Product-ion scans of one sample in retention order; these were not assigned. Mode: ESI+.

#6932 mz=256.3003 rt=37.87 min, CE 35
85.0331(1739), 173.0898(1581), 210.1384(1604), 213.1883(1473), 219.1967(1511), 237.1040(9999), 238.1778(2181), 239.1794(4704)

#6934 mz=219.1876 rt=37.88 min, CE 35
78.0836(1240), 92.0185(1781), 120.0151(478), 133.0130(536), 145.1819(788), 147.0991(888), 159.1315(500), 161.1468(3031), 163.2025(9999), 175.1352(1659), 177.1444(971), 191.1818(6905), 201.1142(2949), 203.2536(1130)

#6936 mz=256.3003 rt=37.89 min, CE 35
85.1163(1990), 86.1091(786), 145.0571(699), 173.0474(869), 187.1934(987), 197.1585(637), 199.0173(1293), 201.1059(1024), 211.1612(1354), 213.1492(864), 215.0774(1561), 229.1784(1104), 239.1313(9999), 240.1752(1040)

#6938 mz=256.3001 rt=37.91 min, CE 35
85.1050(4510), 195.0405(3892), 197.1426(5393), 234.2478(3107), 237.1870(9999), 238.2269(2726), 239.1587(7535)

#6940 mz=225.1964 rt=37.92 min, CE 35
83.0245(443), 100.0543(9999), 143.0905(810), 209.0983(439)

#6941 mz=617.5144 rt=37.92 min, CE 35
335.2300(379), 337.3542(510), 339.3322(641), 491.3531(371), 505.2949(623), 507.4901(460), 519.5479(659), 525.4424(2389), 533.3943(743), 543.4999(1744), 547.4522(445), 561.4460(571), 581.4709(496), 599.4640(9999)

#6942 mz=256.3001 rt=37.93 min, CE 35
127.1030(550), 137.1429(402), 149.1138(404), 173.1496(462), 175.0894(532), 183.1991(523), 193.1941(423), 211.1304(1099), 213.1668(766), 214.8873(1149), 229.0818(2418), 239.1359(9999), 240.1650(416), 248.1453(669)

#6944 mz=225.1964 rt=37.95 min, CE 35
83.0836(440), 100.0536(9999), 101.1307(583), 143.1777(787), 208.0537(317)

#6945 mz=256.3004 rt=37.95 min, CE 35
84.9620(9999), 114.0502(707), 122.1396(1503), 153.9336(1263), 178.1291(902), 197.0719(1772), 213.9570(1743), 215.0915(1932), 220.0261(1637), 228.1087(3457), 234.8481(2046), 238.1781(8544), 239.0760(9164), 246.8037(2539)

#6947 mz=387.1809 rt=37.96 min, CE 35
119.0856(2369), 127.0626(2883), 137.0255(986), 145.0145(1200), 203.1209(417), 233.0377(1258), 245.0860(877), 262.9891(5048), 265.1860(3313), 281.1170(9999), 368.2479(668), 369.2572(3076), 377.4056(303)

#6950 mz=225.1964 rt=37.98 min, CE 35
83.0986(371), 100.0203(9999), 101.0640(680), 143.1486(928)

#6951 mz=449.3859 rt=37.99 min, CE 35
225.2077(9999), 313.3024(897)

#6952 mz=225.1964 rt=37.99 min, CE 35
83.0893(473), 84.0611(316), 100.0816(9999), 101.0635(8251), 143.1006(701), 144.1096(892), 208.2480(367)

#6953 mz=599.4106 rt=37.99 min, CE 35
209.0627(370), 221.2258(1337), 233.2753(309), 281.1519(395), 359.3220(342), 364.3197(426), 377.2350(565), 391.3807(450), 441.2527(609), 493.2635(456), 507.3187(9999), 543.4241(336), 563.2838(570), 581.4266(3740)

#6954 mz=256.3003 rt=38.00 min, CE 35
85.0612(2964), 199.9437(2078), 210.2520(3169), 215.0027(2067), 220.2227(1946), 238.1182(9999), 239.1072(5101)

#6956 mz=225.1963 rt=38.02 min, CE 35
83.1261(412), 100.0756(9999), 101.1755(608), 143.1743(850)

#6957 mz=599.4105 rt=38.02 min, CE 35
209.2040(429), 221.2356(1279), 359.2820(310), 364.3347(421), 377.2474(483), 391.1348(398), 415.3164(305), 441.3732(538), 493.3013(348), 507.4060(9999), 563.3389(760), 581.4402(3711)

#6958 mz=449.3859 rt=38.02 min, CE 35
225.2471(9999)

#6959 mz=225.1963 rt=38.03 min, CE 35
83.0981(514), 100.0475(9999), 101.0832(8832), 143.0628(734), 144.1650(846)

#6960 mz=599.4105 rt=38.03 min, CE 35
221.1766(1813), 222.1810(884), 364.3236(563), 365.3449(607), 377.3739(822), 378.3503(737), 442.3748(895), 494.5038(608), 507.4777(8041), 508.3530(9999), 563.5110(576), 564.4301(1106), 581.3994(4514), 582.5189(7011)

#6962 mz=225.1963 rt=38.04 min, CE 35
83.0170(407), 100.0218(9999), 101.0629(539), 143.1607(603)

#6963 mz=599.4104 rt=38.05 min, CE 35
221.1379(1175), 281.2935(330), 364.2549(377), 377.2088(533), 391.3973(310), 415.2754(370), 441.4373(582), 493.5124(315), 507.3315(9999), 563.4833(662), 581.3972(3745)

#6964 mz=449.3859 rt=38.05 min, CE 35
225.2202(9999)

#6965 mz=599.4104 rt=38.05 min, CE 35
209.2567(699), 221.2130(2138), 222.2293(682), 365.3173(708), 378.2665(878), 391.2676(695), 441.3314(732), 442.3698(908), 507.5536(9999), 508.4840(9560), 563.5443(1149), 564.4529(1223), 581.4154(5351), 582.4926(8066)

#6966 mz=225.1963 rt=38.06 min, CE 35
100.0407(9999), 101.0463(8910), 143.1020(772), 144.1660(779)

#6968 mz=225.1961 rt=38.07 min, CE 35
83.0381(355), 100.1137(9999), 101.1589(699), 143.1060(793)

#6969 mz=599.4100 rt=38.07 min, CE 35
209.1404(315), 221.1538(1092), 281.1552(444), 299.3628(315), 364.3908(352), 377.2094(610), 391.2784(377), 415.3483(319), 441.3856(629), 489.4727(426), 493.3716(419), 507.4152(9999), 563.3609(771), 581.4113(3820)

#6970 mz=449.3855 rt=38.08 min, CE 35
225.2751(9999)

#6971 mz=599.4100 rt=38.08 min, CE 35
209.1320(465), 221.1436(1523), 222.2112(590), 365.2711(551), 377.1748(752), 392.3545(461), 442.3560(506), 494.3809(431), 507.3510(4936), 508.3506(9999), 563.4225(572), 564.4448(976), 581.4178(3091), 582.5555(5014)

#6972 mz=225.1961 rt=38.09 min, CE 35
83.0101(431), 84.0111(348), 100.0556(9999), 101.0749(8188), 143.1743(718), 144.1585(722)

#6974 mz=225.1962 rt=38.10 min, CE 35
83.0473(487), 100.0197(9999), 101.1215(730), 143.1774(784)

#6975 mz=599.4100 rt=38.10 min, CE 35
221.1596(1344), 233.0395(366), 281.1747(421), 299.3467(369), 364.3467(453), 377.3397(584), 391.3223(416), 415.3514(334), 441.4724(650), 489.4078(328), 493.3850(514), 507.3439(9999), 563.4359(680), 581.4941(3596)

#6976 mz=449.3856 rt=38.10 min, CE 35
225.2623(9999)

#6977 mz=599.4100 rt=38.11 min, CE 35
221.1638(1311), 222.2286(514), 364.3321(477), 365.2895(522), 378.2627(468), 391.3257(488), 442.3488(823), 490.4387(464), 507.3784(4685), 508.3544(9999), 563.6156(539), 564.4843(846), 581.3505(2384), 582.3976(6689)

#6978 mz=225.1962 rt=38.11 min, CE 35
83.0176(400), 83.9953(407), 100.0656(9999), 101.0866(8705), 143.1638(679), 144.1444(889)

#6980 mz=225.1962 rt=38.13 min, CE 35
82.9934(499), 100.0629(9999), 101.1424(742), 143.1301(779)

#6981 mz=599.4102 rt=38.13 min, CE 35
209.1118(445), 221.1472(1115), 233.2492(320), 359.3467(306), 364.2692(423), 377.2386(552), 391.3186(343), 415.4066(358), 441.2969(636), 489.4005(442), 493.3437(500), 507.3016(9999), 563.4498(901), 581.4011(3610)

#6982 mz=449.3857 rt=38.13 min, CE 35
225.2676(9999)

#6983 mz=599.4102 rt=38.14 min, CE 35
207.1572(444), 209.2379(474), 221.1848(1208), 222.1425(533), 365.3541(460), 378.3079(565), 392.2763(574), 441.3494(425), 442.4496(454), 507.4659(4519), 508.3754(9999), 564.5233(901), 581.4074(1813), 582.4034(5712)

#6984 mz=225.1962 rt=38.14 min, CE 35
84.0649(438), 100.0566(9999), 101.0771(8583), 143.0981(493), 144.1105(898)

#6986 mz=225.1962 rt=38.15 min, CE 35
100.0584(9999), 143.1261(1131)

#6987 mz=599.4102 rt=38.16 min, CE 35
209.2635(339), 221.1456(1159), 233.1299(321), 281.2604(381), 364.3589(383), 373.2545(325), 377.3802(466), 391.3148(469), 441.3850(778), 489.4962(379), 493.3317(307), 507.3131(9999), 563.4461(693), 581.4102(3728)

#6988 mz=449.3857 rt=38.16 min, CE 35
225.2526(9999)

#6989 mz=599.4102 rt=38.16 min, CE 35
221.1580(1349), 222.1123(519), 365.3404(667), 378.2960(450), 392.2747(389), 441.3153(394), 442.4048(643), 490.3334(407), 494.3237(453), 507.3127(3154), 508.3581(9999), 564.4086(938), 581.6161(1955), 582.4730(5170)

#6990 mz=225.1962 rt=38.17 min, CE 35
83.1057(467), 84.1090(414), 100.0640(9999), 101.0748(9037), 144.1256(763)

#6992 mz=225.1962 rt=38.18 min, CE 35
83.0417(354), 100.0641(9999), 101.0596(631), 143.1767(693)

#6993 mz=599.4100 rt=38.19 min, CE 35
209.2567(377), 221.1836(1380), 233.2426(325), 281.2726(480), 299.2741(325), 359.2593(364), 364.3148(521), 377.2227(454), 391.3309(388), 441.3179(575), 493.4008(355), 507.3530(9999), 563.3954(767), 581.3990(4355)

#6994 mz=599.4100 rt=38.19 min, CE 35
209.1951(520), 221.1311(1604), 222.1811(750), 364.2765(583), 365.2560(558), 377.2422(689), 441.3365(767), 442.3025(723), 507.3425(5307), 508.3709(9999), 563.3711(568), 564.3891(1114), 581.5302(4492), 582.4249(5380)

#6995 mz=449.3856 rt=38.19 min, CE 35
225.1942(9999), 313.3544(427)

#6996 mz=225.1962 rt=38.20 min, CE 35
82.9431(465), 84.1097(315), 100.0654(9999), 101.0902(8168), 143.1757(868), 208.1823(483)

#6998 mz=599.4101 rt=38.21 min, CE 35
207.1809(388), 221.1580(1537), 233.2046(377), 281.2168(619), 364.3060(428), 377.3513(665), 441.3531(892), 489.3043(579), 493.3734(389), 507.3500(9999), 508.4528(2012), 563.4274(742), 581.3686(3852), 582.4719(1534)

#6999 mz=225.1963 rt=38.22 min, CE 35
100.0223(9999), 143.0621(785)

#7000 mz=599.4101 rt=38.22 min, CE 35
209.1967(485), 221.0836(1610), 222.1318(537), 365.3719(628), 377.3370(508), 378.3773(547), 391.3531(621), 442.4122(582), 507.3527(5229), 508.3319(9999), 563.5884(568), 564.4112(873), 581.4465(4414), 582.4830(6244)

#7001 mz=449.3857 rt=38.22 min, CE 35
225.2156(9999), 313.3640(1110)

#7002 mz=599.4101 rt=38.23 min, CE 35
221.2597(1101), 222.2376(843), 365.4346(534), 366.3629(520), 378.4341(564), 393.3632(582), 443.4159(779), 491.3547(531), 508.2247(4201), 509.3948(9999), 527.4413(579), 565.4673(1891), 582.9649(2455), 583.5771(7665)

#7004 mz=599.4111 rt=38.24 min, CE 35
209.2097(350), 221.2453(1357), 281.1706(532), 365.2927(391), 377.2296(515), 391.3478(451), 441.2485(554), 489.4205(445), 493.3177(345), 507.3371(9999), 508.4116(2170), 563.4138(699), 581.4546(3767), 582.5208(1521)

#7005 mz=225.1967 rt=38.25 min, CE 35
83.0247(477), 100.1173(9999), 143.1863(917)

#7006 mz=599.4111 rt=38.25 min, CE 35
209.1698(494), 221.2107(1656), 281.2974(564), 365.2754(697), 377.3338(559), 391.3535(720), 441.3505(505), 442.3717(726), 507.3923(5253), 508.4493(9999), 563.4506(665), 564.4929(1503), 581.3306(3903), 582.4005(6982)

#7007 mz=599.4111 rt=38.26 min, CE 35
221.1464(984), 222.1448(943), 223.1414(568), 366.3000(617), 378.4493(576), 379.2358(454), 416.7553(447), 442.5197(564), 491.3662(490), 508.3140(4985), 509.3487(9999), 545.5013(486), 565.5148(1615), 583.3648(9496)

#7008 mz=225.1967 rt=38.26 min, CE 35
83.0104(486), 84.1201(327), 100.0974(9999), 101.0527(7216), 143.0654(606), 144.0905(883), 208.0750(1498)

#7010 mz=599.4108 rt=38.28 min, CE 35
221.0957(1618), 281.2323(496), 359.3113(354), 364.3024(425), 377.2544(540), 391.3663(517), 441.2804(651), 489.3607(428), 493.5104(413), 507.3041(9999), 508.4366(2092), 563.3979(665), 581.4294(3464), 582.3989(1262)

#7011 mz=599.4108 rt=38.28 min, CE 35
209.1474(569), 221.1084(1534), 222.1762(638), 377.1605(531), 391.3995(619), 442.3244(701), 490.3710(624), 494.3699(592), 507.3287(5283), 508.3720(9999), 563.3865(793), 564.4714(1482), 581.4540(3318), 582.3909(6010)

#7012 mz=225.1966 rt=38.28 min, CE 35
82.9942(366), 100.0331(9999), 143.1589(754)

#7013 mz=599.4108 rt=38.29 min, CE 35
221.2376(835), 222.1897(994), 379.3115(580), 442.3708(555), 443.4628(713), 491.3645(476), 507.5381(892), 508.3612(4179), 509.3234(9999), 527.5572(675), 547.5902(513), 565.4053(1339), 582.6280(974), 583.4251(8066)

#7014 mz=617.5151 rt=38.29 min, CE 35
335.3424(335), 337.2660(690), 339.3664(585), 491.5146(522), 505.4889(601), 507.4629(410), 519.4732(713), 525.4455(2199), 533.3646(616), 543.4916(1809), 547.5246(329), 561.5438(399), 581.4836(487), 599.4363(9999)

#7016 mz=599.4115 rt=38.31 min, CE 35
209.1305(408), 221.2183(1229), 233.1832(417), 281.2690(418), 364.1658(567), 365.2779(324), 377.2404(478), 391.3074(372), 441.3410(600), 507.3812(9999), 508.3945(1968), 563.4068(687), 581.3633(3444), 582.4240(1366)

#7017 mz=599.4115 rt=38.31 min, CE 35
209.2385(487), 221.1637(1636), 222.1902(505), 299.1900(497), 364.3636(504), 365.3584(553), 377.3360(738), 442.4258(554), 507.3687(5444), 508.3301(9999), 563.4850(873), 564.4245(961), 581.4059(4580), 582.4443(6811)

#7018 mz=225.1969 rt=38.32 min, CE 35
83.1084(500), 100.0078(9999), 143.0692(892)

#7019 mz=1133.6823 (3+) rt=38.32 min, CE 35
753.7240(7358), 797.0494(9999), 797.6599(7133), 825.8260(9833), 875.2472(3183), 931.7988(5273), 988.6550(5224), 1023.6304(3593), 1080.3811(5732), 1172.4420(3091), 1749.4835(3896), 1750.6952(3925), 1806.4344(4809), 1807.5157(4660)

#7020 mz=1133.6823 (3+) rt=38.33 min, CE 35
753.8070(4209), 797.2040(9999), 816.5616(3442), 825.6331(5117), 826.2437(3457), 875.3337(3183), 988.4758(3757), 1023.4644(3156), 1080.1313(2098), 1172.3934(2668), 1424.1169(2095), 1749.4832(4460), 1750.3143(2130), 1805.7805(4914)

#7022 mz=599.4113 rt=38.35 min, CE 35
221.2062(1528), 233.2635(395), 281.2505(411), 364.3679(375), 365.3578(445), 377.2557(493), 391.2985(465), 415.2857(384), 441.3321(682), 507.3760(9999), 508.4492(2419), 563.3804(712), 581.4352(3471), 582.4284(1326)

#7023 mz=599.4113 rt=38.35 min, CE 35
209.2657(850), 221.1505(2318), 377.2227(1208), 391.3069(867), 441.4052(894), 442.3906(837), 507.3578(9042), 508.3840(9999), 525.3977(889), 543.4742(830), 563.3234(1099), 564.3632(1252), 581.4225(8261), 582.4228(8119)

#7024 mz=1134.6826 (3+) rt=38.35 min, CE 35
753.8006(7553), 796.8999(7880), 797.5858(9999), 825.5228(4633), 826.1298(4855), 875.2043(4257), 931.8621(6908), 988.3425(7568), 1023.7769(6620), 1080.3152(7035), 1115.9297(3947), 1172.5300(3942), 1749.4750(3730), 1807.4397(4592)

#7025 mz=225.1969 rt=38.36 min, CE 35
83.0894(399), 100.1243(9999), 143.0944(863), 209.0573(355)

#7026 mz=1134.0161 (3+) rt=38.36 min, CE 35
753.6744(6196), 796.9098(9999), 797.5757(3752), 825.6401(4550), 931.7152(4609), 988.4287(7211), 1023.8453(5190), 1080.3441(8422), 1169.4609(3147), 1292.6970(3200), 1424.3118(5258), 1749.0071(5224), 1749.7084(4243), 1750.6061(3239)

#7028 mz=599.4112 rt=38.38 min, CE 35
209.2167(465), 221.2128(1380), 281.3312(484), 364.2877(404), 377.3500(535), 391.3275(460), 441.2677(814), 489.3146(471), 493.2879(433), 507.3725(9999), 508.3598(2141), 563.2979(632), 581.3539(3503), 582.4785(1288)

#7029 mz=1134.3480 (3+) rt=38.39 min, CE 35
753.5961(6381), 796.9427(9999), 797.5878(6616), 825.7744(7387), 931.7389(4841), 988.2351(7128), 1023.8270(6406), 1080.2864(7612), 1172.4087(5039), 1328.6566(3239), 1353.3890(5014), 1650.2953(3076), 1806.5651(3581), 1807.4572(4213)

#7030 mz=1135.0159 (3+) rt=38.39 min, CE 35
753.4169(2998), 797.0148(7148), 797.6495(9999), 825.8146(8920), 931.8789(4904), 988.0439(3576), 988.8240(4663), 1023.9148(6308), 1080.3284(4821), 1081.2999(3752), 1172.4391(3130), 1652.4669(2878), 1751.4442(3767), 1808.4413(3706)

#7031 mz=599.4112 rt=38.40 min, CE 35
209.2304(475), 221.0579(1379), 222.1080(476), 287.3429(455), 391.2640(440), 442.4167(588), 507.3418(2680), 508.3064(9999), 526.3927(451), 543.4272(649), 544.5178(479), 564.5102(1110), 581.6359(2208), 582.4586(5629)

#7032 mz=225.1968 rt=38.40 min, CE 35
83.0316(375), 100.0448(9999), 143.1425(825), 207.2529(372), 209.1432(553)

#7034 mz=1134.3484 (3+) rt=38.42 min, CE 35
753.5294(2536), 754.3248(2214), 797.2431(9999), 798.2391(2473), 825.4775(2778), 826.2051(3261), 931.7808(3647), 988.3452(4209), 1023.6200(2224), 1024.3700(3354), 1080.5963(5273), 1115.9008(1987), 1806.3273(1759), 1808.1600(1710)

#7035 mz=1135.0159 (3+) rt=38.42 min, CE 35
753.5139(3188), 754.1461(3479), 796.9348(8027), 797.7128(9999), 825.5161(3420), 826.2808(4345), 875.2522(2768), 932.2354(4108), 988.4287(6054), 1024.2546(4011), 1080.9358(3847), 1751.6410(3298), 1807.3429(2722), 1808.3605(4375)

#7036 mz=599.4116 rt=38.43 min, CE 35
221.1959(1339), 233.2063(520), 281.3055(497), 299.3337(434), 364.3384(558), 377.2576(568), 391.2232(503), 441.3364(846), 489.5110(516), 493.4142(592), 507.3308(9999), 543.5064(937), 563.3619(878), 581.5706(4216)

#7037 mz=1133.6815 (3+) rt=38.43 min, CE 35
573.8053(1824), 955.8533(1966), 1023.4785(2976), 1033.2378(2663), 1103.6089(5605), 1115.4270(2639), 1169.5638(6147), 1214.1250(3108), 1239.7622(2624), 1351.6343(3012), 1571.0223(2593), 1749.5745(9999), 1861.9633(3139), 1931.5372(5229)

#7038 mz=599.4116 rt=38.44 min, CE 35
221.0913(1728), 377.2055(737), 391.2759(635), 441.3453(642), 442.3093(650), 507.3550(5942), 508.4334(9999), 525.4582(1112), 543.4007(1706), 544.4616(724), 563.4337(690), 564.4946(1263), 581.4022(4816), 582.4318(6479)

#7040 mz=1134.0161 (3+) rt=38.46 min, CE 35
753.7217(6054), 797.0101(9423), 797.8606(9999), 825.5337(4565), 826.2819(4336), 875.2686(2968), 931.5641(2464), 932.2538(3901), 988.3756(5576), 1023.5774(2707), 1024.3190(5668), 1080.3590(5082), 1806.3846(2467), 1808.3713(2910)

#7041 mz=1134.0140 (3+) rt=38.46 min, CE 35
753.6059(7587), 796.9870(9999), 816.6234(8559), 825.3547(6879), 988.2518(7773), 1024.0286(5571), 1240.2805(4553), 1537.5050(4157), 1650.1429(6752), 1651.1040(4106), 1749.5504(5707), 1805.9465(4797), 1806.7162(5976), 1893.4706(4721)

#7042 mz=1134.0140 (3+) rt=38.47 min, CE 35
753.8188(3774), 797.2423(9999), 798.2192(2715), 825.7887(6142), 931.8300(4699), 989.3596(2381), 1023.8644(4191), 1024.7323(3562), 1080.8271(4106), 1116.2372(3083), 1172.5208(2405), 1751.5891(2881), 1808.3683(2751), 1809.4128(2600)

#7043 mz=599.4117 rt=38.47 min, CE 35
209.2013(485), 221.1024(1285), 233.2525(406), 281.2053(482), 299.3271(442), 377.2145(539), 391.2802(427), 441.3966(706), 493.4553(419), 507.3703(9999), 525.5449(558), 543.4625(665), 563.3560(920), 581.3487(3960)

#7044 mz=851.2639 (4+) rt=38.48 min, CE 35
753.4693(7582), 754.2228(6279), 797.1097(2361), 825.8481(6962), 826.6338(2042), 875.3077(2846), 876.1224(2866), 903.9937(2030), 904.8406(2226), 947.1404(2333), 948.0144(9999), 956.7959(1850), 993.5202(1849), 999.9734(3532)

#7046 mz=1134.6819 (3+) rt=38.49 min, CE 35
753.4822(2946), 754.2566(2724), 797.0654(9999), 797.6709(3747), 798.3104(3281), 825.5258(2290), 826.2062(4304), 875.3018(2191), 931.8005(3606), 988.3279(4594), 1023.8777(4438), 1024.9041(2005), 1080.7207(3752), 1172.4810(3271)

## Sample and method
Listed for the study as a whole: Physcomitrium patens, blank sample
MS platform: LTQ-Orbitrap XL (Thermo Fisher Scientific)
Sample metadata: strain: Gransden; tissue: gametophore; treatment: 34S treatment; organism: Physcomitrium patens
Project: Physcomitrella patens metabolite analysis using stable isotopes
Accession: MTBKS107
